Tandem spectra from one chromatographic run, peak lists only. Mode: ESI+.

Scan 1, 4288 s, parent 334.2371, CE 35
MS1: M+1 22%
> 275.1966 100
> 316.2467 48
> 257.3048 11
> 292.2573 9
> 159.0605 8
> 239.2437 7
> 315.1947 6
> 173.1704 4
> 161.2000 3
> 145.1105 2
> 185.1862 2
> 221.2230 2
> 133.0333 2
> 171.2016 2
> 280.1473 2
> 147.0785 2
> 119.1272 2
> 195.2020 1
> 197.0993 1
> 187.1802 1
> 260.1743 1
> 163.1886 1
> 252.1869 1
> 169.0128 1
> 117.0197 1
> 135.0259 1
> 156.9440 1

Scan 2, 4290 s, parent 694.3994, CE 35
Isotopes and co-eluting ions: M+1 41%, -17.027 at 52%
> 479.7333 100
> 649.4363 84
> 367.3102 58
> 663.5195 42
> 306.3328 41
> 658.1857 40
> 496.9634 40
> 322.2091 39
> 676.6047 34
> 349.3587 33
> 675.6635 31
> 659.3073 28
> 433.5159 26
> 582.3480 26
> 353.3836 25
> 474.2570 23
> 460.8993 21
> 387.4412 21
> 335.2649 20
> 520.5975 17
> 665.4129 15
> 302.9923 14
> 524.2327 10
> 514.7391 10
> 371.4242 9

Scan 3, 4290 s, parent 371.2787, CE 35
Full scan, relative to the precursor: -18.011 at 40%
> 353.2870 100
> 279.2146 29
> 362.2721 6
> 243.2631 5
> 179.1526 4
> 335.3085 4
> 255.2558 3
> 297.3367 2
> 363.0024 2
> 253.1557 1
> 233.2668 1
> 354.1764 1

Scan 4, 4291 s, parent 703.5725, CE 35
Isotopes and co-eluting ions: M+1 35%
> 685.5033 100
> 686.5768 22
> 364.2845 3
> 520.6445 3
> 626.3578 3
> 365.2880 3
> 420.1481 2
> 687.3231 2
> 668.6943 1

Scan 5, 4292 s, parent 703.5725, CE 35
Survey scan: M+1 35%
> 687.5912 100
> 686.5995 52
> 531.4957 12
> 253.8697 12
> 688.6078 10
> 671.6950 9
> 586.7101 8
> 522.9471 6
> 603.2018 6
> 401.3294 6
> 613.7922 6
> 661.5917 5
> 326.1060 5
> 289.0144 5
> 645.7928 5
> 299.2271 5
> 431.6871 4
> 631.1622 4
> 579.1892 3
> 660.0225 3
> 647.4440 3
> 635.2731 3
> 534.4981 3
> 617.6166 2
> 345.0863 2
> 627.6616 2

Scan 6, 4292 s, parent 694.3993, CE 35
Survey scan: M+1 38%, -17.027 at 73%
> 302.2612 100
> 675.3117 71
> 353.1876 66
> 514.9493 65
> 552.8754 58
> 659.5341 55
> 497.2727 35
> 303.3756 32
> 377.9000 32
> 607.8016 22
> 676.1603 22
> 519.3976 22
> 407.2331 19
> 534.9577 19
> 383.4391 18
> 440.3352 18
> 635.6876 17
> 676.8254 16
> 508.2800 15
> 384.0981 14
> 331.3986 14
> 652.8132 14
> 349.3137 13
> 636.3221 13
> 464.1724 12
> 658.4832 12
> 470.9824 9
> 598.3525 9

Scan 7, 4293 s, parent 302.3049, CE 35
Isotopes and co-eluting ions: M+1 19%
> 284.2665 100
> 266.3593 4

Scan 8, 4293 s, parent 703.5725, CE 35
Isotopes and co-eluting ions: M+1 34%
> 685.5544 100
> 686.5451 66
> 673.9055 12
> 678.3073 6
> 365.3299 6
> 627.3586 5
> 260.8715 5
> 364.2498 5
> 365.9949 3
> 412.4293 3
> 607.5458 2

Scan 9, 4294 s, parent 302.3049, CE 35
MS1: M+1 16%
> 284.2669 100
> 266.3269 5

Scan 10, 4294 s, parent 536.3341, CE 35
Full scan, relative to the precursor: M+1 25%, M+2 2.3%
> 518.5241 100
> 184.1243 18
> 517.8658 14
> 500.3761 10
> 452.2480 2
> 436.4027 1
> 490.2189 1
> 258.2117 1
> 526.6340 1
> 418.1750 1

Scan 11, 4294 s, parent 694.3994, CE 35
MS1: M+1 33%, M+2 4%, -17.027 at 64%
> 302.3314 100
> 675.7840 64
> 571.3085 51
> 659.3990 35
> 497.0836 26
> 547.5865 23
> 676.4372 21
> 667.1906 21
> 677.7300 20
> 515.0809 20
> 419.4036 20
> 658.6130 19
> 431.2442 18
> 483.6904 17
> 652.2252 17
> 670.2697 16
> 525.8568 16
> 662.5588 16
> 552.6968 15
> 423.2401 13
> 261.2962 12
> 605.5093 11
> 622.2372 10
> 509.8505 9
> 657.2161 8
> 284.3351 8
> 228.8644 8
> 677.0430 8

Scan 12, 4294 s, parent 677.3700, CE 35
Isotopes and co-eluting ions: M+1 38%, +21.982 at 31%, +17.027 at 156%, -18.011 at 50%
> 302.3234 100
> 659.3610 51
> 658.6152 31
> 366.9888 30
> 610.5543 17
> 364.2108 14
> 357.2055 13
> 573.5130 11
> 645.7404 11
> 562.4692 8
> 268.3085 8
> 606.5463 8
> 623.2450 8
> 546.0060 8
> 622.4702 7
> 578.8679 6
> 349.1467 6
> 351.2690 5
> 303.1016 4
> 632.4552 4
> 626.6447 4
> 449.3975 4
> 519.6112 3
> 636.1335 3
> 660.0072 2
> 335.3212 2
> 255.3004 2
> 648.7313 2

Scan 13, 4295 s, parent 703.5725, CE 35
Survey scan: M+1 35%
> 685.4914 100
> 686.5652 70
> 626.6167 9
> 365.3401 8
> 689.4582 5
> 521.5782 3
> 280.7268 3
> 497.1988 2
> 627.5869 1
> 397.9239 1
> 379.2176 1
> 687.8298 1

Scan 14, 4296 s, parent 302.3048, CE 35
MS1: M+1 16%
> 284.2809 100
> 266.3518 4

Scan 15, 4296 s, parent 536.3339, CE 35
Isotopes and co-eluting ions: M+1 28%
> 518.3715 100
> 184.0207 23
> 500.4376 7

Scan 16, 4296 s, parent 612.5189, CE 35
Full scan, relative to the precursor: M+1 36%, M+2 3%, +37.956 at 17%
> 284.3214 100
> 594.5941 85
> 595.3790 64
> 593.8836 48
> 442.1714 46
> 540.4201 45
> 549.4495 32
> 566.2044 23
> 399.1450 22
> 279.2958 21
> 603.5567 19
> 478.0020 15
> 457.7422 14
> 228.1451 14
> 441.2023 13
> 365.2033 13
> 450.4672 13
> 576.7187 12
> 330.3379 11
> 503.0966 11
> 280.1845 11
> 303.1744 11
> 552.0234 11
> 369.0716 10
> 189.1830 8
> 553.7309 8
> 496.6725 7
> 456.1987 6

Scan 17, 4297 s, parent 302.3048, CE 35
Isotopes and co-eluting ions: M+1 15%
> 285.2804 100
> 284.2731 16

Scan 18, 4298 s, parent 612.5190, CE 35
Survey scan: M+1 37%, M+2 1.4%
> 302.3550 100
> 594.4752 7
> 593.5987 4
> 539.5861 3
> 514.7398 3
> 446.0505 2
> 473.2456 2
> 434.4604 2
> 538.7921 2
> 540.4872 2
> 546.5134 1
> 451.6573 1
> 476.3066 1
> 478.5137 1
> 313.2610 1
> 407.4399 1
> 193.1323 1
> 396.9902 1
> 556.3638 1

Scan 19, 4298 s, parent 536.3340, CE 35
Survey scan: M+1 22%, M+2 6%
> 518.3410 100
> 183.9859 21
> 500.4198 8
> 436.3162 1
> 258.0735 1
> 527.5963 1

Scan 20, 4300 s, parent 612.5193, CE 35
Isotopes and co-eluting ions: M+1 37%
> 302.3442 100
> 284.3472 16
> 576.4752 5
> 594.8260 4
> 532.2037 4
> 595.6011 4
> 598.4609 2
> 461.5082 2
> 355.4225 2
> 454.2421 2
> 574.0432 2
> 295.3000 1
> 505.0461 1
> 379.4273 1
> 324.2106 1

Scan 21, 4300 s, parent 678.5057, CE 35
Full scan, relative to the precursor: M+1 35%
> 302.3015 100
> 661.1537 81
> 496.2630 57
> 451.3690 54
> 317.1908 47
> 450.2687 41
> 422.3705 35
> 303.2303 28
> 468.5081 24
> 469.3046 23
> 626.0549 22
> 494.5438 22
> 331.2561 21
> 551.4327 21
> 640.2437 18
> 284.2688 14
> 369.3597 13
> 349.3351 11
> 353.2256 11
> 662.0591 11
> 642.8487 10
> 512.2690 10
> 477.5344 9
> 476.1048 7
> 553.3480 7
> 436.3632 6
> 537.4613 5
> 288.9769 5

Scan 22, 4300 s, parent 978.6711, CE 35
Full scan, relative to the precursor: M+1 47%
> 302.2496 100
> 816.7339 35
> 958.9948 17
> 775.6673 12
> 931.3334 5

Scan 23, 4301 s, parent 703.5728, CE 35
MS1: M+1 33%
> 685.5715 100
> 302.3282 10
> 364.3687 6
> 626.4781 6
> 642.3737 5
> 630.3494 3
> 284.3539 3
> 471.0346 3
> 365.3525 2
> 667.5866 2
> 562.4501 2
> 693.9900 1
> 553.3934 1
> 264.0794 1
> 539.4716 1
> 689.6021 1
> 695.1767 1
> 561.4677 1

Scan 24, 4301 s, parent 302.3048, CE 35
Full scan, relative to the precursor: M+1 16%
> 285.2692 100
> 284.2943 62
> 267.3716 5
> 266.3629 2

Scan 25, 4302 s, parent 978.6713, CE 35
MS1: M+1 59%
> 302.2468 100
> 941.1773 17
> 283.1303 8
> 638.4592 6
> 851.6203 6
> 930.8139 6
> 905.6329 5
> 922.7133 5
> 816.5702 5
> 767.2534 3
> 618.7896 3
> 437.0421 3
> 903.5141 2

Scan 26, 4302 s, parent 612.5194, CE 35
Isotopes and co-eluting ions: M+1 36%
> 303.3688 100
> 595.8509 54
> 592.9750 41
> 464.1995 19
> 456.3017 17
> 571.3545 16
> 342.9106 12
> 306.8442 10
> 553.5653 10
> 409.1536 6

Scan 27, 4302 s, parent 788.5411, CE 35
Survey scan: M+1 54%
> 603.6719 100
> 603.0703 20
> 302.2969 2
> 769.4276 2
> 768.1478 2
> 506.3516 1
> 771.3186 1
> 252.2156 1
> 753.0302 1

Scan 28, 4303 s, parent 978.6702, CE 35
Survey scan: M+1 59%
> 302.2356 100
> 934.3660 30
> 302.8473 13
> 807.5905 12
> 517.2153 12
> 730.1253 8
> 959.8196 7
> 949.2232 6
> 958.4460 5
> 764.3528 5
> 761.3622 4
> 961.2778 4
> 626.5927 4
> 950.4356 4
> 918.9819 3
> 353.3446 3
> 859.3521 2
> 935.7889 2

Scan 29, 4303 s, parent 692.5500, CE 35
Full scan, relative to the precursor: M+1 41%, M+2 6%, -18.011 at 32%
> 302.2863 100
> 304.2550 2
> 674.1923 2
> 303.3402 2
> 684.9340 2
> 673.3646 1
> 602.2166 1

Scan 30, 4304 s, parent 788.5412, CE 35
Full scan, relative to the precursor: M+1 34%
> 603.6714 100
> 652.7155 5
> 770.7011 5
> 407.7484 4
> 771.6194 4
> 466.9344 4
> 492.3586 3
> 720.5358 3
> 339.3016 2
> 692.7408 2
> 690.6964 2
> 742.5971 2
> 712.3791 2
> 682.5471 1

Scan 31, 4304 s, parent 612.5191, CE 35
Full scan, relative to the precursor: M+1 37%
> 302.2360 100
> 303.3083 73
> 358.9985 7
> 595.4338 6
> 554.3207 4
> 581.5460 4
> 488.9691 4
> 469.1405 4
> 567.3598 3
> 365.8334 3
> 367.2571 3
> 365.2158 2
> 564.5322 2
> 569.0727 2
> 311.3053 2
> 566.6284 2
> 539.2895 1
> 413.2225 1
> 462.9962 1
> 521.1163 1
> 415.2342 1

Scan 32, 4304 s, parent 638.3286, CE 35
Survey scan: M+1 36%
> 620.3055 100
> 554.3484 70
> 602.2244 39
> 584.3279 14
> 536.3262 8
> 335.2199 1
> 476.4418 1

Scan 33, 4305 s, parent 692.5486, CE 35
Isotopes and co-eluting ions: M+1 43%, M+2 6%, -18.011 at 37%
> 302.2666 100
> 284.3548 12
> 303.2767 8
> 674.3027 3
> 313.2197 2
> 673.4177 2
> 529.4064 2
> 530.4158 1
> 511.9427 1

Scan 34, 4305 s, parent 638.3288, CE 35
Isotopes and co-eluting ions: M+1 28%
> 620.2283 100
> 554.3471 72
> 602.2725 44
> 584.3032 17
> 536.2947 7
> 566.3234 2
> 476.2132 1
> 219.8775 1
> 542.3011 1
> 286.0795 1
> 335.2048 1
> 458.2835 1

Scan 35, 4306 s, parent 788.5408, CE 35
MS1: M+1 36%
> 603.6016 100
> 602.8588 6
> 302.2672 5
> 770.6733 3
> 675.5602 3
> 742.3082 3
> 613.1255 2
> 243.1679 2
> 557.0471 2
> 508.0020 2
> 334.7365 1
> 771.7419 1
> 682.5599 1
> 480.3562 1
> 752.1345 1
> 505.6825 1
> 640.4288 1
> 760.0457 1

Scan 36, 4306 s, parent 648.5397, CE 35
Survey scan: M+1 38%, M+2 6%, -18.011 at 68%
> 302.2485 100
> 184.1233 11
> 630.4742 10
> 284.3567 8
> 607.5801 6
> 604.1111 2
> 520.3728 2
> 254.3068 2
> 315.1762 1
> 414.2718 1
> 548.6390 1
> 600.0255 1

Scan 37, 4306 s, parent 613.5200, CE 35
> 302.2223 100
> 303.2908 71
> 360.1102 11
> 446.1676 10
> 531.3858 10
> 312.3902 9
> 560.3511 7

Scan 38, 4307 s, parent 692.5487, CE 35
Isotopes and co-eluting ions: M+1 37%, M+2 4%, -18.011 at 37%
> 302.2965 100
> 284.3269 19
> 674.4180 7
> 303.2249 6
> 663.2483 3
> 287.3031 3
> 673.6480 2
> 572.0012 2
> 653.5179 2
> 656.4808 2
> 254.2867 1
> 630.5156 1
> 637.9935 1
> 570.9539 1
> 584.1558 1

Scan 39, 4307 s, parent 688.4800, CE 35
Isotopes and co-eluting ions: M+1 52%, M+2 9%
> 302.2817 100
> 284.3589 19
> 254.3496 2
> 266.4504 2
> 670.5170 1
> 386.5596 1

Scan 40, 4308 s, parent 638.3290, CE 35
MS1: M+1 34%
> 620.2347 100
> 554.2709 79
> 602.2016 44
> 584.3917 10
> 536.3193 9
> 476.2502 2
> 566.3314 2
> 583.7476 2
> 302.3564 1

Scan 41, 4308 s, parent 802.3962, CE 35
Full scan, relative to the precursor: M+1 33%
> 556.2925 100
> 784.4029 88
> 766.3267 61
> 586.3890 26
> 538.3157 15
> 748.1608 14
> 604.3799 14
> 783.7629 10
> 478.2714 6
> 622.2888 6
> 568.4400 4
> 337.1888 3
> 730.3820 2
> 368.3312 2
> 640.2177 1
> 386.2384 1

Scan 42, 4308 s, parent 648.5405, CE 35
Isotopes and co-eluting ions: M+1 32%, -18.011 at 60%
> 302.3321 100
> 184.1387 10
> 630.4389 7
> 562.0311 4
> 454.9661 3
> 303.3697 3
> 185.1393 2
> 590.4723 2
> 612.5352 2
> 335.2316 1
> 616.6993 1
> 374.4572 1
> 594.5438 1
> 334.2597 1

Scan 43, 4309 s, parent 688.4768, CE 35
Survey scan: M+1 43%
> 302.2678 100
> 284.2855 16
> 266.3926 3

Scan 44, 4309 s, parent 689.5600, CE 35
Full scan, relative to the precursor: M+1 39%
> 302.2687 100
> 303.2492 51
> 671.4525 17
> 285.3345 5
> 306.2989 2
> 527.6397 1
> 405.7096 1
> 429.7342 1

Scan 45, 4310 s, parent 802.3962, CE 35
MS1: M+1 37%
> 556.3810 100
> 784.3615 85
> 766.2095 51
> 586.2903 21
> 538.4802 12
> 783.7330 10
> 604.3002 8
> 622.1502 7
> 478.3081 5
> 748.2226 5
> 568.3626 2
> 640.1479 2
> 368.2711 2
> 337.2340 2
> 518.1894 1

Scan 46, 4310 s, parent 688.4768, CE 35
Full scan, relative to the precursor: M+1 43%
> 302.2685 100
> 284.2986 17
> 303.2950 11
> 671.5543 2
> 285.3511 2
> 266.3252 2
> 254.2391 1

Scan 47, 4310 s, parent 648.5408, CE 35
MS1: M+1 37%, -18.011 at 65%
> 302.3185 100
> 284.3081 13
> 184.0470 7
> 487.5810 3
> 630.5082 2
> 629.5312 2
> 185.2236 2
> 329.9648 1
> 589.1015 1
> 561.4839 1
> 536.6921 1
> 610.4623 1

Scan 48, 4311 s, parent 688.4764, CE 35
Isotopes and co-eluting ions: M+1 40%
> 302.2508 100
> 284.3278 16
> 266.3883 1
> 254.2746 1

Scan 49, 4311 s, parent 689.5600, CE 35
> 302.2634 100
> 303.3036 55
> 284.2613 16
> 671.4431 4
> 525.6639 1

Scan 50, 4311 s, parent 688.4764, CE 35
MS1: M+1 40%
> 302.2776 100
> 284.2857 14
> 303.2874 3
> 254.2777 2

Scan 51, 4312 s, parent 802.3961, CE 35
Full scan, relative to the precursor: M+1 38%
> 556.3098 100
> 784.2676 79
> 766.2908 51
> 586.2720 24
> 538.4140 16
> 748.1702 10
> 622.2691 8
> 604.2120 7
> 478.2239 6
> 568.4800 4
> 640.4093 3
> 730.4600 1

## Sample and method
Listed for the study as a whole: food metagenome, blank sample
MS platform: LTQ-FT (Thermo Fisher Scientific)
This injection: organism: food metagenome; food: Bread
Title: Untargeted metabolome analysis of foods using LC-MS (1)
